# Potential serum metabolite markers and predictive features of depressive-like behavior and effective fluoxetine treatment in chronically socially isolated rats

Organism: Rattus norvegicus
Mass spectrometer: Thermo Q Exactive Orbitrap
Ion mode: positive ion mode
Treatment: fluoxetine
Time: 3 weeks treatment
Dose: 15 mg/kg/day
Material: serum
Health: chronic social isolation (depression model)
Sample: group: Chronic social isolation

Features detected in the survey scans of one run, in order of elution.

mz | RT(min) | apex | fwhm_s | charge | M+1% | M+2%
224.0832 | 22.62 | 1.2e6 | 857 | - | - | -
123.0551 | 22.62 | 7.0e5 | 56 | - | - | -
101.0789 | 22.62 | 6.6e5 | 26 | 1 | 5 | -
226.0802 | 22.62 | 3.7e5 | 808 | - | - | -
128.1068 | 22.62 | 1.4e5 | 40 | - | - | -
100.1119 | 22.62 | 1.1e5 | 367 | - | - | -
100.0727 | 22.62 | 7.7e4 | 23 | - | - | -
141.1020 | 22.62 | 3.7e4 | 20 | - | - | -
83.0705 | 22.62 | 3.0e4 | 50 | - | - | -
134.0632 | 22.62 | 2.3e4 | 73 | - | - | -
163.1326 | 22.62 | 2.2e4 | 221 | - | - | -
182.1385 | 22.62 | 2.1e4 | 43 | - | - | -
64.0159 | 22.68 | 1.0e6 | 179 | - | - | -
105.0422 | 22.68 | 9.7e5 | 149 | - | - | -
84.0573 | 22.68 | 4.6e5 | 60 | - | - | -
60.0558 | 22.68 | 4.2e5 | 152 | - | - | -
114.0660 | 22.68 | 3.4e5 | 103 | - | - | -
114.0912 | 22.68 | 3.2e5 | 132 | - | - | -
141.1132 | 22.68 | 3.2e5 | 73 | - | - | -
100.0721 | 22.68 | 7.4e4 | 33 | - | - | -
232.1117 | 22.68 | 6.5e4 | 508 | - | - | -
251.1593 | 22.68 | 5.1e4 | 30 | - | - | -
242.1023 | 22.68 | 4.3e4 | 116 | - | - | -
72.0444 | 22.68 | 2.9e4 | 265 | - | - | -
185.9831 | 22.73 | 6.1e4 | 23 | - | - | -
199.1801 | 22.73 | 5.8e4 | 705 | - | - | -
199.9987 | 22.73 | 3.8e4 | 20 | - | - | -
243.0170 | 22.79 | 2.4e4 | 56 | - | - | -
139.9967 | 22.79 | 2.4e4 | 26 | - | - | -
83.0680 | 22.84 | 4.4e4 | 20 | - | - | -
90.0548 | 22.90 | 4.4e5 | 26 | - | - | -
171.1377 | 22.90 | 5.8e4 | 496 | - | - | -
198.0321 | 22.90 | 3.2e4 | 30 | - | - | -
223.9611 | 22.90 | 3.1e4 | 50 | - | - | -
183.9817 | 22.90 | 2.8e4 | 33 | - | - | -
312.9420 | 22.90 | 2.6e4 | 46 | - | - | -
238.0823 | 22.90 | 2.5e4 | 136 | - | - | -
144.9819 | 22.95 | 1.4e6 | 73 | - | - | -
224.0113 | 22.95 | 1.3e6 | 23 | 1 | 5 | -
138.9951 | 22.95 | 1.3e6 | 30 | 1 | 3 | -
